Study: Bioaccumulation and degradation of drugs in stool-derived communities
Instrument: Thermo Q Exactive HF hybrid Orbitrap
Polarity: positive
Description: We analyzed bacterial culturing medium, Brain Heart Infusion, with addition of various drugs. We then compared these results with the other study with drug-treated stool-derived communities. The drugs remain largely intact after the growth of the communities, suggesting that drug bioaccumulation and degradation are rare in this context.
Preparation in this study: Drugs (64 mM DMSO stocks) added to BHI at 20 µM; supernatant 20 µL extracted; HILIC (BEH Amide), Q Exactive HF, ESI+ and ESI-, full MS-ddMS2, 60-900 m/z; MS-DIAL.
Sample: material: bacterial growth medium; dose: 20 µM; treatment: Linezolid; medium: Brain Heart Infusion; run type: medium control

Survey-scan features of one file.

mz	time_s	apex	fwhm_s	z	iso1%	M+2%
445.277	176	4.1e5	3	-	-	-
234.109	176	3.1e6	4	1	11	-
361.220	176	1.4e6	2	-	-	-
400.719	176	8.2e5	2	-	-	-
436.240	176	7.1e5	2	-	-	-
152.057	176	7.1e5	2	-	-	-
251.192	176	6.9e5	3	-	-	-
334.180	176	5.6e5	2	-	-	-
440.238	176	4.8e5	2	2	61	-
395.204	176	4.4e5	2	-	-	-
144.102	176	3.8e5	2	-	-	-
272.172	176	4.3e6	4	-	-	-
364.066	176	3.4e6	2	-	-	-
446.261	176	3.1e6	2	1	21	-
157.074	176	3.0e6	2	-	-	-
476.199	176	2.9e6	2	1	20	-
589.309	176	1.2e6	2	2	67	-
95.061	176	1.1e6	2	-	-	-
695.674	176	9.4e5	2	3	144	-
221.077	176	9.2e5	2	-	-	-
83.061	176	8.4e5	3	-	-	-
404.251	176	7.5e5	6	-	-	-
361.208	176	7.5e5	5	-	-	-
290.207	176	7.5e5	3	-	-	-
93.045	176	6.2e5	2	-	-	-
82.053	176	5.1e5	2	-	-	-
342.178	176	3.7e5	3	-	-	-
367.198	176	3.2e5	3	-	-	-
675.283	177	1.8e6	2	1	34	-
260.172	177	1.5e6	2	-	-	-
252.134	177	1.4e6	2	-	-	-
193.082	177	1.2e6	2	-	-	-
175.770	177	1.1e6	2	-	-	-
174.472	177	1.1e6	2	-	-	-
261.120	177	1.0e6	3	-	-	-
414.246	177	9.0e5	3	-	-	-
272.190	177	6.1e5	3	-	-	-
533.294	177	5.7e5	2	-	-	-
265.239	177	5.6e5	3	-	-	-
111.056	177	4.9e5	6	-	-	-
90.055	177	4.4e6	7	-	-	-
158.093	177	3.3e6	2	-	-	-
257.197	177	2.7e6	2	-	-	-
457.277	177	2.3e6	2	1	28	-
336.140	177	2.0e6	2	-	-	-
675.331	177	1.4e6	2	1	45	-
400.230	177	1.3e6	3	-	-	-
181.157	177	1.2e6	2	-	-	-
582.302	177	9.6e5	3	2	84	-
408.234	177	8.7e5	6	-	-	-
574.806	177	7.7e5	3	2	54	-
476.272	177	5.1e5	4	-	-	-
421.187	177	4.8e5	2	-	-	-
302.519	177	4.7e5	3	-	-	-
440.214	177	4.6e5	3	-	-	-
335.157	177	4.0e5	4	-	-	-
108.056	177	3.8e5	3	-	-	-
174.135	178	1.5e6	2	-	-	-
315.203	178	1.1e6	3	-	-	-
438.736	178	8.3e5	2	-	-	-
315.713	178	7.0e5	3	-	-	-
388.231	178	6.0e5	5	-	-	-
241.130	178	5.7e5	2	-	-	-
273.175	178	5.1e5	3	-	-	-
275.179	178	5.1e5	3	-	-	-
114.103	178	4.6e5	2	-	-	-
113.071	178	4.3e5	6	-	-	-
293.218	178	2.8e6	2	-	-	-
372.224	178	2.5e6	3	1	21	-
317.193	178	2.2e6	2	-	-	-
577.247	178	2.1e6	2	-	-	-
263.088	178	2.0e6	3	-	-	-
322.708	178	1.2e6	3	-	-	-
92.131	178	1.0e6	2	-	-	-
101.108	178	9.3e5	2	-	-	-
112.076	178	9.1e5	3	-	-	-
131.084	178	8.5e5	2	-	-	-
102.092	178	8.1e5	2	-	-	-
301.187	178	7.4e5	2	-	-	-
258.187	178	7.3e5	4	-	-	-
111.092	178	6.8e5	3	-	-	-
146.129	178	6.4e5	2	-	-	-
321.172	178	5.8e5	2	-	-	-
517.274	178	5.5e5	6	-	-	-
257.234	178	3.9e6	2	-	-	-
430.241	178	3.8e6	2	1	26	-
494.309	178	3.2e6	3	1	30	-
490.215	178	3.2e6	2	1	23	-
138.137	178	2.9e6	2	-	-	-
213.098	178	2.8e6	4	-	-	-
396.237	178	2.7e6	2	2	50	-
112.087	178	1.1e6	4	-	-	-
669.352	178	1.0e6	2	2	74	-
611.305	178	1.0e6	3	2	49	-
191.066	178	8.8e5	2	-	-	-
147.614	178	8.7e5	2	-	-	-
220.093	178	7.5e5	2	-	-	-
390.162	178	6.1e5	2	-	-	-
475.288	178	5.5e5	4	-	-	-
503.282	178	5.2e5	4	-	-	-
97.040	178	5.0e5	6	-	-	-
85.076	178	4.5e5	3	-	-	-
247.658	179	3.4e6	3	-	-	-
289.187	179	2.8e6	2	-	-	-
70.066	179	2.1e6	4	-	-	-
360.224	179	1.5e6	4	-	-	-
257.179	179	1.1e6	2	-	-	-
313.187	179	1.0e6	2	-	-	-
411.217	179	7.1e5	2	-	-	-
99.092	179	6.6e5	1	-	-	-
371.663	179	6.2e5	3	-	-	-
416.250	179	6.1e5	2	-	-	-
329.194	179	5.2e5	4	-	-	-
261.661	179	5.0e5	2	-	-	-
239.648	179	5.0e5	3	-	-	-
82.066	179	3.3e5	4	-	-	-
391.201	179	2.4e6	2	-	-	-
257.125	179	2.3e6	4	-	-	-
285.120	179	1.9e6	2	-	-	-
231.623	179	1.8e6	2	-	-	-
347.204	179	1.3e6	2	-	-	-
533.276	179	1.3e6	2	-	-	-
260.053	179	1.2e6	2	-	-	-
219.147	179	9.9e5	2	-	-	-
439.590	179	8.1e5	2	-	-	-
493.178	179	6.9e5	3	-	-	-
129.121	179	6.9e5	2	-	-	-
390.235	179	6.8e5	3	-	-	-
402.235	179	6.6e5	2	-	-	-
120.607	179	6.0e5	2	-	-	-
428.217	179	5.3e5	4	-	-	-
213.135	179	5.1e5	5	-	-	-
531.291	179	3.6e5	2	-	-	-
321.141	180	3.9e6	2	1	16	-
319.198	180	2.5e6	2	-	-	-
391.146	180	2.1e6	2	1	22	-
262.104	180	1.8e6	3	-	-	-
662.823	180	1.5e6	3	2	72	-
522.764	180	1.3e6	2	2	67	-
657.830	180	1.2e6	2	-	-	-
695.342	180	1.2e6	2	2	55	-
558.325	180	1.1e6	2	-	-	-
447.257	180	9.6e5	4	-	-	-
249.072	180	9.2e5	2	-	-	-
267.157	180	7.6e5	2	-	-	-
432.245	180	7.3e5	8	-	-	-
64.033	180	6.3e5	2	-	-	-
384.206	180	5.9e5	2	-	-	-
477.751	180	5.8e5	3	-	-	-
443.261	180	5.2e5	3	-	-	-
474.256	180	5.1e5	2	-	-	-
406.219	180	4.5e5	4	-	-	-
344.722	180	4.2e5	2	-	-	-
331.198	180	4.0e5	2	-	-	-
347.193	180	3.3e6	3	1	16	-
208.653	180	3.3e6	3	2	23	-
375.199	180	1.9e6	2	-	-	-
219.134	180	1.6e6	2	-	-	-
222.656	180	1.5e6	4	-	-	-
416.298	180	1.2e6	4	-	-	-
416.226	180	1.1e6	2	-	-	-
578.796	180	1.1e6	2	2	53	-
314.146	180	1.0e6	2	-	-	-
226.082	180	8.7e5	2	-	-	-
233.125	180	8.0e5	4	-	-	-
534.253	180	7.8e5	2	-	-	-
418.230	180	6.3e5	3	-	-	-
549.247	180	4.6e5	2	-	-	-
318.177	180	4.5e5	2	-	-	-
266.179	180	2.9e6	2	2	21	-
251.167	180	2.1e6	3	2	27	-
319.161	180	1.8e6	3	-	-	-
318.130	180	1.7e6	3	-	-	-
194.650	180	1.7e6	4	2	20	-
294.148	180	1.6e6	2	-	-	-
221.077	180	1.3e6	2	-	-	-
473.272	180	1.3e6	3	1	25	-
489.267	180	1.0e6	2	-	-	-
523.753	180	9.8e5	2	2	62	-
662.318	180	8.7e5	2	-	-	-
230.168	180	8.5e5	2	-	-	-
244.172	180	7.3e5	3	-	-	-
287.244	180	6.5e5	2	-	-	-
322.154	180	6.4e5	2	-	-	-
406.157	180	5.8e5	3	-	-	-
291.174	180	5.4e5	2	-	-	-
225.645	180	5.0e5	3	-	-	-
376.146	180	4.7e5	3	-	-	-
270.120	181	3.0e6	2	1	9	-
333.188	181	1.9e6	2	-	-	-
338.513	181	1.8e6	3	3	56	-
388.292	181	1.5e6	4	1	23	-
163.108	181	9.9e5	2	-	-	-
374.215	181	6.9e5	4	-	-	-
409.735	181	6.7e5	2	-	-	-
349.208	181	6.1e5	2	-	-	-
429.246	181	5.8e5	2	-	-	-
445.314	181	5.1e5	4	-	-	-
342.141	181	4.2e5	2	-	-	-
459.329	181	3.7e5	2	-	-	-
